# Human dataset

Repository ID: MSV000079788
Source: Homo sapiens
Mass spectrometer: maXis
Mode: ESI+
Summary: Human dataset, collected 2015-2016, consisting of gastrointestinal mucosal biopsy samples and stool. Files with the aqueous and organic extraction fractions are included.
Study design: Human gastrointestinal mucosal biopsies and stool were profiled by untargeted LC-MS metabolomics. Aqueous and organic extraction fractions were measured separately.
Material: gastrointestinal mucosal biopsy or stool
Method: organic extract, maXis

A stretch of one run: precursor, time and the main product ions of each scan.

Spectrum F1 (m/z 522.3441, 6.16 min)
        mass/charge  Relative intensity
---------------------------------------
           104.1039               0.330
           124.9960               0.135
           166.0574               0.040
           184.0698               1.000
           185.0709               0.117
           258.1029               0.053
           339.2791               0.070
           504.3300               0.076
           505.3326               0.024
           522.3417               0.262

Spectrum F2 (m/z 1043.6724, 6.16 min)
        mass/charge  Relative intensity
---------------------------------------
           104.1033               0.103
           184.0680               0.211
           185.0708               0.017
           504.3289               0.042
           505.3323               0.011
           522.3407               1.000
           523.3424               0.273
           524.3451               0.049
           536.3527               0.015
          1043.6714               0.128

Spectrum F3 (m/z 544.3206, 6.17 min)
        mass/charge  Relative intensity
---------------------------------------
           104.1033               0.290
           146.9768               0.198
           184.0671               0.049
           339.2785               0.149
           340.2822               0.039
           441.2238               0.030
           485.2493               1.000
           486.2520               0.244
           487.2549               0.065
           544.3199               0.194

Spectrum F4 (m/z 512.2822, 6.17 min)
        mass/charge  Relative intensity
---------------------------------------
            95.0812               0.046
            98.9804               0.097
           155.0055               0.186
           173.0150               0.129
           184.0674               0.311
           253.2461               0.051
           327.2794               1.000
           328.2812               0.259
           340.2740               0.149
           407.2428               0.070

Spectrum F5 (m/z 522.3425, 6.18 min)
        mass/charge  Relative intensity
---------------------------------------
           104.1036               0.458
           124.9954               0.194
           166.0566               0.072
           184.0694               1.000
           185.0700               0.163
           258.1009               0.080
           339.2774               0.116
           504.3265               0.122
           505.3300               0.031
           522.3387               0.298

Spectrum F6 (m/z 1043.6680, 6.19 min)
        mass/charge  Relative intensity
---------------------------------------
           104.1030               0.116
           184.0672               0.246
           185.0693               0.017
           504.3260               0.057
           505.3283               0.019
           522.3386               1.000
           523.3402               0.330
           524.3417               0.049
           625.4314               0.016
          1043.6667               0.151

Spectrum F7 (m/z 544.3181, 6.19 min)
        mass/charge  Relative intensity
---------------------------------------
           104.1026               0.310
           146.9761               0.217
           184.0661               0.029
           339.2771               0.165
           340.2793               0.031
           485.2462               1.000
           486.2489               0.241
           487.2508               0.044
           504.3270               0.025
           544.3175               0.185

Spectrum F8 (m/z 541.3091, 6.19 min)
        mass/charge  Relative intensity
---------------------------------------
           104.1025               0.341
           146.9758               0.201
           162.9401               0.035
           184.0665               0.063
           240.0907               0.039
           339.2764               0.210
           475.1951               0.042
           485.2458               1.000
           486.2481               0.101
           504.3256               0.086

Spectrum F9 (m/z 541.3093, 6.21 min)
        mass/charge  Relative intensity
---------------------------------------
           104.1026               0.448
           146.9760               0.249
           184.0661               0.080
           240.0914               0.047
           339.2763               0.282
           441.2187               0.046
           475.1958               0.065
           485.2462               1.000
           486.2473               0.116
           504.3266               0.095

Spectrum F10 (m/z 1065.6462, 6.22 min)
        mass/charge  Relative intensity
---------------------------------------
           104.1024               0.310
           184.0653               0.045
           485.2449               0.365
           486.2493               0.120
           522.3350               0.132
           523.3387               0.047
           544.3173               1.000
           545.3198               0.229
           546.3244               0.057
          1065.6427               0.142

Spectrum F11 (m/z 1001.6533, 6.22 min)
        mass/charge  Relative intensity
---------------------------------------
           104.1023               0.132
           184.0663               0.271
           480.3271               0.312
           481.3289               0.051
           504.3252               0.047
           522.3361               1.000
           522.4048               0.037
           523.3380               0.237
           524.3436               0.067
          1001.6591               0.041

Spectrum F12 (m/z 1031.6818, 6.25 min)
        mass/charge  Relative intensity
---------------------------------------
           104.1046               0.734
           184.0692               0.448
           339.2820               0.242
           341.2626               0.275
           342.2703               0.248
           415.2714               0.355
           510.3410               0.224
           522.3411               1.000
           523.3476               0.375
           532.3308               0.217

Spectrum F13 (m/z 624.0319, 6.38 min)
        mass/charge  Relative intensity
---------------------------------------
           393.9685               0.033
           415.9719               0.020
           455.9868               0.033
           475.9925               0.029
           477.9871               0.052
           540.0038               0.129
           541.0067               0.021
           558.0154               0.041
           622.0284               1.000
           624.0328               0.029

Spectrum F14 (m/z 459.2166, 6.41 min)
        mass/charge  Relative intensity
---------------------------------------
           132.1065               0.202
           155.0124               0.175
           161.1337               0.190
           191.1834               0.163
           287.9762               0.165
           292.3004               1.000
           304.8843               0.170
           310.3072               0.526
           335.1182               0.183
           380.1175               0.244

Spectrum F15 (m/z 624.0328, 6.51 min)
        mass/charge  Relative intensity
---------------------------------------
           393.9685               0.041
           413.9766               0.020
           415.9707               0.029
           455.9858               0.021
           475.9926               0.031
           477.9878               0.048
           540.0042               0.126
           558.0141               0.043
           622.0283               1.000
           624.0316               0.022

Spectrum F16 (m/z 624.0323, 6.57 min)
        mass/charge  Relative intensity
---------------------------------------
           331.9539               0.017
           393.9684               0.030
           413.9766               0.018
           455.9872               0.028
           475.9919               0.039
           477.9872               0.045
           540.0042               0.112
           558.0156               0.038
           622.0284               1.000
           624.0317               0.027

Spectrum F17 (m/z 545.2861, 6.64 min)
        mass/charge  Relative intensity
---------------------------------------
           146.9821               0.165
           155.0067               0.134
           184.0727               0.772
           207.9970               0.508
           341.3025               0.934
           342.3066               0.244
           443.2503               0.315
           461.2608               1.000
           477.2267               0.346
           487.2856               0.145

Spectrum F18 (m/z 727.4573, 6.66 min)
        mass/charge  Relative intensity
---------------------------------------
           123.1170               0.019
           135.1232               0.021
           184.0721               0.056
           307.2985               0.024
           337.2736               0.056
           338.2761               0.029
           339.2864               0.082
           468.2174               0.020
           575.2064               0.022
           727.4568               1.000

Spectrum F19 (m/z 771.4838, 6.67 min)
        mass/charge  Relative intensity
---------------------------------------
           114.0933               0.022
           133.0847               0.038
           163.1467               0.033
           184.0723               0.226
           247.2046               0.022
           341.0644               0.025
           350.9289               0.021
           627.5314               0.030
           629.5483               0.043
           771.4834               1.000

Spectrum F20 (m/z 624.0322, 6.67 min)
        mass/charge  Relative intensity
---------------------------------------
           331.9517               0.019
           393.9692               0.037
           413.9757               0.019
           455.9853               0.028
           475.9912               0.033
           477.9875               0.047
           540.0041               0.111
           558.0147               0.043
           622.0284               1.000
           624.0328               0.023

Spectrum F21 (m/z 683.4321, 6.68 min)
        mass/charge  Relative intensity
---------------------------------------
           133.0847               0.016
           140.0676               0.026
           184.0726               0.055
           372.2112               0.018
           499.2212               0.015
           504.3376               0.018
           597.3101               0.016
           598.3369               0.015
           622.0182               0.022
           683.4301               1.000

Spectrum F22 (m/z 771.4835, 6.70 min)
        mass/charge  Relative intensity
---------------------------------------
           123.1124               0.022
           133.0859               0.019
           184.0731               0.150
           291.2318               0.020
           321.1978               0.020
           520.2546               0.022
           627.5173               0.019
           629.5527               0.020
           768.5594               0.034
           771.4836               1.000

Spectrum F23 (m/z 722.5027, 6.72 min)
        mass/charge  Relative intensity
---------------------------------------
           133.0860               0.900
           165.0895               0.218
           167.1083               0.398
           177.1098               0.682
           184.0725               0.933
           247.2052               0.919
           291.2306               1.000
           292.2309               0.301
           705.4817               0.282
           722.5005               0.483

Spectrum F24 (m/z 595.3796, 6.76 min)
        mass/charge  Relative intensity
---------------------------------------
           147.0799               0.012
           155.0667               0.013
           184.0711               0.030
           227.1213               0.013
           243.1186               0.013
           331.1679               0.017
           341.3031               0.015
           347.1673               0.012
           509.2720               0.016
           595.3793               1.000

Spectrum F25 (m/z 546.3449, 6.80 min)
        mass/charge  Relative intensity
---------------------------------------
           104.1047               0.297
           146.9791               0.192
           247.2028               0.072
           291.2268               0.052
           341.2990               0.199
           487.2725               1.000
           488.2755               0.270
           489.2783               0.059
           506.3511               0.058
           546.3450               0.162

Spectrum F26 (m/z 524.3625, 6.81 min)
        mass/charge  Relative intensity
---------------------------------------
           104.1045               0.258
           105.1073               0.018
           124.9968               0.110
           166.0587               0.035
           184.0704               1.000
           185.0720               0.087
           258.1038               0.040
           341.2969               0.060
           506.3479               0.059
           524.3600               0.221

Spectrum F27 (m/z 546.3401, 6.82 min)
        mass/charge  Relative intensity
---------------------------------------
           104.1040               0.311
           146.9775               0.230
           184.0692               0.065
           247.1996               0.093
           291.2251               0.078
           341.2962               0.191
           342.2987               0.051
           487.2680               1.000
           488.2704               0.259
           546.3391               0.170

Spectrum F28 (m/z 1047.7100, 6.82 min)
        mass/charge  Relative intensity
---------------------------------------
           104.1041               0.141
           184.0690               0.236
           185.0719               0.019
           506.3467               0.045
           507.3512               0.019
           524.3591               1.000
           525.3617               0.313
           526.3650               0.050
           627.4514               0.015
          1047.7085               0.123

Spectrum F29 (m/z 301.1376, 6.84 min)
        mass/charge  Relative intensity
---------------------------------------
           104.1042               0.371
           112.9891               0.492
           124.9963               0.214
           136.9291               0.321
           154.9368               0.347
           162.9449               0.452
           180.9515               0.218
           184.0702               1.000
           192.9506               0.222
           228.9766               0.224

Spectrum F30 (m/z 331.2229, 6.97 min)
        mass/charge  Relative intensity
---------------------------------------
            95.0832               0.143
           135.0446               0.117
           149.0683               0.122
           169.1263               0.133
           208.8819               0.121
           225.2201               0.225
           240.2652               0.121
           245.0867               0.128
           258.1967               0.119
           331.2215               1.000

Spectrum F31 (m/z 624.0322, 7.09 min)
        mass/charge  Relative intensity
---------------------------------------
           393.9692               0.033
           413.9773               0.021
           415.9703               0.022
           455.9846               0.028
           475.9910               0.034
           477.9878               0.050
           540.0049               0.127
           558.0145               0.040
           622.0284               1.000
           624.0310               0.024

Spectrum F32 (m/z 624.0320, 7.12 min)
        mass/charge  Relative intensity
---------------------------------------
           393.9696               0.028
           413.9755               0.023
           415.9709               0.020
           455.9865               0.029
           475.9929               0.028
           477.9879               0.050
           540.0045               0.134
           558.0156               0.044
           622.0286               1.000
           624.0322               0.027

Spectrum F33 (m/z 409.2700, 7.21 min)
        mass/charge  Relative intensity
---------------------------------------
           112.9985               0.960
           133.0646               0.171
           139.0129               0.139
           154.9450               0.122
           163.0142               0.131
           169.0246               1.000
           170.0289               0.128
           170.9946               0.109
           185.0807               0.117
           264.2625               0.176

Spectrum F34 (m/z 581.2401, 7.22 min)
        mass/charge  Relative intensity
---------------------------------------
           147.1147               0.156
           155.0069               0.078
           219.1735               0.082
           393.0851               0.452
           393.3360               0.164
           394.0915               0.099
           469.1187               0.082
           525.1800               0.238
           526.1875               0.167
           581.2375               1.000

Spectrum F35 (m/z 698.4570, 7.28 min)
        mass/charge  Relative intensity
---------------------------------------
           171.0977               0.076
           184.0728               1.000
           185.0756               0.131
           222.0889               0.098
           337.2698               0.108
           338.2782               0.070
           339.2879               0.307
           364.2560               0.096
           664.4582               0.072
           698.4583               0.131

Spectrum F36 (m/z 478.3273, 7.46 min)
        mass/charge  Relative intensity
---------------------------------------
           122.9074               0.325
           123.1190               0.561
           124.9943               0.439
           216.8660               0.325
           308.3339               0.597
           321.2086               0.320
           337.2701               0.439
           339.2919               0.390
           475.3299               0.403
           478.3237               1.000

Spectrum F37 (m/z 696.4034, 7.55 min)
        mass/charge  Relative intensity
---------------------------------------
           125.0936               0.292
           171.1009               0.190
           184.0705               0.417
           227.1286               0.316
           337.2735               0.224
           376.9152               0.129
           509.1503               0.210
           511.4015               1.000
           512.4011               0.355
           622.0291               0.174

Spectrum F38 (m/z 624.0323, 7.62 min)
        mass/charge  Relative intensity
---------------------------------------
           393.9694               0.031
           413.9750               0.027
           415.9701               0.023
           455.9854               0.031
           475.9922               0.028
           477.9884               0.050
           540.0049               0.129
           558.0154               0.042
           622.0284               1.000
           624.0323               0.027

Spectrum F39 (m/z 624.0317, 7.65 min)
        mass/charge  Relative intensity
---------------------------------------
           331.9524               0.019
           393.9692               0.036
           413.9763               0.026
           455.9839               0.026
           475.9927               0.034
           477.9884               0.054
           540.0046               0.125
           558.0149               0.046
           622.0291               1.000
           624.0308               0.026

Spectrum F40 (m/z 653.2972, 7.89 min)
        mass/charge  Relative intensity
---------------------------------------
           184.0738               0.771
           337.0189               0.529
           338.0302               0.336
           393.0814               0.613
           523.1584               0.740
           524.1674               0.310
           579.2249               1.000
           580.2319               0.418
           597.2335               0.358
           653.3041               0.387

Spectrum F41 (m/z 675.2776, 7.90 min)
        mass/charge  Relative intensity
---------------------------------------
           124.9973               0.132
           184.0729               1.000
           185.0792               0.187
           240.1391               0.081
           313.2005               0.081
           313.2729               0.201
           327.1925               0.086
           364.2600               0.085
           490.3561               0.115
           675.2773               0.946

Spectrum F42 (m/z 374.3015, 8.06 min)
        mass/charge  Relative intensity
---------------------------------------
           105.0360               0.107
           118.0724               0.104
           131.9534               0.102
           158.8866               0.105
           175.0192               0.109
           223.0775               0.115
           297.9924               0.122
           313.2029               0.138
           348.0306               0.107
           374.3015               1.000

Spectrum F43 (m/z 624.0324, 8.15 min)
        mass/charge  Relative intensity
---------------------------------------
           393.9694               0.035
           413.9763               0.023
           455.9873               0.022
           475.9926               0.025
           477.9880               0.056
           540.0048               0.124
           541.0084               0.020
           558.0153               0.039
           622.0288               1.000
           624.0336               0.022

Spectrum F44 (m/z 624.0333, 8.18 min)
        mass/charge  Relative intensity
---------------------------------------
           331.9521               0.021
           393.9696               0.031
           415.9702               0.021
           455.9852               0.025
           475.9915               0.027
           477.9885               0.043
           540.0048               0.111
           558.0150               0.044
           622.0287               1.000
           624.0305               0.027

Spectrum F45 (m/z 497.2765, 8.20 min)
        mass/charge  Relative intensity
---------------------------------------
           104.1030               0.130
           125.0009               0.176
           140.0004               0.139
           184.0711               0.215
           248.8385               0.120
           323.8430               0.131
           402.4924               0.139
           441.2139               0.207
           442.2268               0.119
           497.2749               1.000

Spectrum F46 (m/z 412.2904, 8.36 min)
        mass/charge  Relative intensity
---------------------------------------
           300.1900               0.082
           319.1889               0.099
           321.2082               0.122
           334.1698               0.057
           337.2005               0.084
           339.2168               0.177
           340.2219               0.067
           357.2265               0.054
           376.3138               1.000
           377.3186               0.112

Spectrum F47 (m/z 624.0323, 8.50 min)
        mass/charge  Relative intensity
---------------------------------------
           393.9701               0.041
           413.9760               0.025
           415.9724               0.017
           455.9858               0.025
           475.9923               0.041
           477.9892               0.045
           540.0049               0.134
           558.0160               0.047
           622.0288               1.000
           624.0324               0.022

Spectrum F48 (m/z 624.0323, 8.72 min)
        mass/charge  Relative intensity
---------------------------------------
           331.9527               0.021
           393.9703               0.032
           413.9747               0.026
           455.9863               0.027
           475.9915               0.031
           477.9886               0.063
           540.0050               0.112
           558.0164               0.036
           622.0281               1.000
           624.0327               0.028

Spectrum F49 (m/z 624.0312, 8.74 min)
        mass/charge  Relative intensity
---------------------------------------
           393.9700               0.028
           413.9755               0.021
           415.9710               0.019
           455.9849               0.035
           475.9917               0.027
           477.9885               0.044
           540.0047               0.123
           558.0150               0.046
           622.0286               1.000
           624.0331               0.034

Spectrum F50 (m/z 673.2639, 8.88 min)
        mass/charge  Relative intensity
---------------------------------------
           137.1326               0.140
           184.0757               0.234
           185.0762               0.218
           266.2826               0.144
           266.3150               0.158
           313.2742               0.182
           335.2935               0.138
           366.0768               0.170
           425.2941               0.138
           673.2646               1.000

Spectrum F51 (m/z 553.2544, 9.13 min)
        mass/charge  Relative intensity
---------------------------------------
           105.0707               0.066
           142.9361               0.154
           163.1467               0.077
           178.1386               0.061
           184.0743               0.080
           313.2045               0.067
           331.2103               0.078
           396.4100               0.062
           419.1865               0.144
           553.2528               1.000

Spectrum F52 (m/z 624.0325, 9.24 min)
        mass/charge  Relative intensity
---------------------------------------
           331.9530               0.021
           393.9699               0.036
           413.9739               0.023
           455.9853               0.029
           475.9918               0.033
           477.9878               0.049
           540.0046               0.127
           558.0152               0.041
           622.0285               1.000
           624.0339               0.023

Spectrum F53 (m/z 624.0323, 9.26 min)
        mass/charge  Relative intensity
---------------------------------------
           393.9689               0.032
           413.9759               0.019
           415.9711               0.023
           455.9867               0.028
           475.9917               0.033
           477.9865               0.054
           540.0047               0.138
           558.0154               0.038
           622.0287               1.000
           624.0322               0.026

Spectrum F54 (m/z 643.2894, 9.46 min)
        mass/charge  Relative intensity
---------------------------------------
           156.9887               0.115
           184.0701               0.063
           192.9463               0.070
           195.9195               0.166
           213.9308               0.073
           231.9383               0.109
           236.9451               0.059
           397.2476               0.099
           423.2347               0.068
           643.2877               1.000

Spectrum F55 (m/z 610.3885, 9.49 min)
        mass/charge  Relative intensity
---------------------------------------
            98.9794               0.112
           106.0447               0.095
           155.0056               0.264
           173.0148               0.146
           425.3855               1.000
           426.3897               0.237
           427.3978               0.067
           438.3787               0.162
           439.3822               0.064
           505.3512               0.057

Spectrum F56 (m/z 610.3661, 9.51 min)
        mass/charge  Relative intensity
---------------------------------------
            98.9764               0.055
           155.0005               0.153
           173.0090               0.111
           260.0339               0.045
           425.3692               1.000
           426.3734               0.334
           427.3773               0.063
           438.3638               0.153
           439.3683               0.051
           505.3299               0.035

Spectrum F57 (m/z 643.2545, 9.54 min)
        mass/charge  Relative intensity
---------------------------------------
           115.9561               0.025
           133.0918               0.025
           236.9348               0.041
           265.2600               0.029
           376.1506               0.034
           391.1414               0.059
           453.2560               0.027
           612.1664               0.025
           623.2718               0.040
           643.2537               1.000

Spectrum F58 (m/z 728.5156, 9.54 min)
        mass/charge  Relative intensity
---------------------------------------
           184.0612               0.183
           263.2196               0.066
           307.2819               0.111
           337.2536               1.000
           338.2582               0.228
           339.2663               0.346
           340.2717               0.077
           392.2679               0.129
           587.5013               0.100
           591.5001               0.090

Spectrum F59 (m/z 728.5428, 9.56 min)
        mass/charge  Relative intensity
---------------------------------------
           184.0684               0.172
           307.2915               0.088
           337.2657               1.000
           338.2701               0.240
           339.2816               0.389
           340.2854               0.112
           390.2672               0.091
           392.2849               0.177
           393.2885               0.073
           587.5269               0.094

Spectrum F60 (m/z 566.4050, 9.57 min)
        mass/charge  Relative intensity
---------------------------------------
            98.9816               0.161
           144.9898               0.106
           216.0546               0.135
           289.1522               0.125
           369.3820               0.123
           394.3945               0.284
           395.4025               0.116
           425.3890               1.000
           426.3913               0.300
           508.3532               0.103
